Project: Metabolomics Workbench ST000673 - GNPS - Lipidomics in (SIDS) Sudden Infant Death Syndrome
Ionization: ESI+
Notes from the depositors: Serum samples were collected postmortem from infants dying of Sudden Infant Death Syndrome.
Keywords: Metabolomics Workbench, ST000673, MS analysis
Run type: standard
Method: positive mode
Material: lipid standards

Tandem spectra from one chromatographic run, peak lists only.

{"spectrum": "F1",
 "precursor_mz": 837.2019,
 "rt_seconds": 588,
 "data": {"531.741": 41, "532.746": 348, "533.751": 218, "534.755": 27, "611.882": 16, "612.886": 213, "613.895": 88, "614.887": 7, "717.456": 5, "743.467": 5, "801.420": 8, "837.206": 999}}

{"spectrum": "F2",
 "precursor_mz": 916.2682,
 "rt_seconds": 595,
 "data": {"207.033": 30, "221.086": 22, "223.064": 59, "266.999": 76, "268.001": 20, "281.052": 187, "282.053": 39, "283.048": 14, "297.081": 65, "298.080": 14, "341.019": 137, "342.020": 30, "343.018": 32, "355.070": 420, "356.070": 145, "357.068": 76, "371.102": 430, "372.102": 154, "373.099": 78, "415.037": 17, "429.090": 193, "430.092": 75, "431.089": 45, "445.118": 170, "446.121": 75, "447.120": 41, "503.110": 83, "504.109": 21, "519.141": 14, "749.465": 13, "821.472": 112, "851.514": 41, "863.553": 23, "880.382": 27, "881.571": 52, "916.264": 999}}

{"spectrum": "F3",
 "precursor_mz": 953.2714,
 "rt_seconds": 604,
 "data": {"102.128": 8, "147.067": 10, "207.032": 23, "221.085": 15, "223.064": 55, "266.997": 62, "281.051": 120, "282.052": 37, "297.086": 46, "298.086": 7, "341.018": 125, "342.022": 40, "343.017": 9, "355.072": 357, "356.070": 105, "357.068": 47, "371.101": 348, "372.101": 122, "373.102": 58, "415.040": 9, "429.090": 177, "430.093": 67, "431.086": 25, "445.119": 176, "446.117": 92, "447.121": 42, "503.108": 41, "504.111": 16, "519.135": 16, "622.298": 36, "845.546": 22, "846.551": 123, "876.578": 12, "876.601": 21, "906.650": 46, "953.277": 999}}

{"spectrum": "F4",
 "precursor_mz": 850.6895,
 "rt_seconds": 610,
 "data": {"184.075": 10, "281.051": 24, "295.066": 118, "533.337": 40, "547.348": 278, "561.368": 19, "579.539": 11, "725.327": 13, "730.436": 64, "763.602": 145, "785.613": 152, "787.593": 31, "790.457": 42, "799.629": 662, "815.661": 999, "817.648": 44, "833.672": 153, "850.698": 883}}

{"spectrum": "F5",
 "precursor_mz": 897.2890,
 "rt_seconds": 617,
 "data": {"591.826": 14, "592.834": 118, "593.840": 139, "594.845": 112, "595.852": 91, "596.857": 60, "597.863": 23, "608.861": 68, "609.870": 75, "610.872": 56, "611.882": 30, "612.885": 19, "613.897": 11, "897.295": 999}}

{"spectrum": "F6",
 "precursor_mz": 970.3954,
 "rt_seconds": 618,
 "data": {"74.097": 9, "88.113": 105, "89.116": 5, "340.989": 8, "369.017": 6, "593.261": 38, "621.298": 82, "639.311": 6, "761.508": 26, "773.524": 7, "791.553": 37, "791.582": 11, "817.505": 20, "821.601": 23, "845.550": 259, "847.549": 7, "863.540": 11, "863.565": 8, "863.619": 11, "875.319": 7, "875.593": 64, "875.627": 8, "887.599": 7, "887.629": 9, "893.635": 12, "905.638": 139, "935.641": 6, "935.685": 135, "953.719": 10, "970.390": 999}}

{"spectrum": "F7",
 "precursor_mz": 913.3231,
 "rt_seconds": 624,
 "data": {"607.853": 48, "608.858": 450, "609.865": 496, "610.871": 446, "611.877": 325, "612.884": 211, "613.890": 93, "614.892": 11, "910.403": 5, "913.318": 999}}

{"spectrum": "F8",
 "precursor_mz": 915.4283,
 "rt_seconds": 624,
 "data": {"609.866": 169, "610.870": 961, "611.877": 999, "612.883": 762, "613.889": 427, "614.895": 56, "912.398": 23}}

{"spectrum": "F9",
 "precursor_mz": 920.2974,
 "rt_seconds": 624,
 "data": {"612.884": 31, "613.891": 461, "614.893": 922, "615.896": 999, "616.902": 71, "917.405": 15}}

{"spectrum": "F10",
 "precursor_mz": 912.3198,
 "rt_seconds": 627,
 "data": {"606.851": 15, "607.857": 172, "608.861": 200, "609.867": 188, "610.873": 130, "611.880": 86, "612.887": 56, "613.890": 24, "912.315": 999}}

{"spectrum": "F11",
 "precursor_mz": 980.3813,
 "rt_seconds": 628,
 "data": {"80.956": 32, "88.115": 103, "221.083": 52, "281.048": 109, "291.232": 61, "355.067": 94, "355.076": 26, "429.088": 91, "503.106": 65, "503.120": 31, "655.512": 143, "919.012": 24, "920.245": 48, "920.575": 24, "920.637": 36, "920.686": 24, "922.305": 546, "927.759": 61, "927.782": 213, "927.839": 49, "945.764": 86, "945.792": 212, "945.824": 234, "963.732": 999, "980.374": 595}}

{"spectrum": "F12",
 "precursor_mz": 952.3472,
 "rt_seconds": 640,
 "data": {"613.891": 25, "614.892": 71, "615.896": 74, "621.300": 14, "645.952": 60, "646.945": 141, "647.959": 184, "648.970": 6, "845.540": 58, "875.597": 12, "905.620": 6, "905.647": 8, "916.452": 11, "935.695": 12, "949.659": 7, "952.345": 999}}
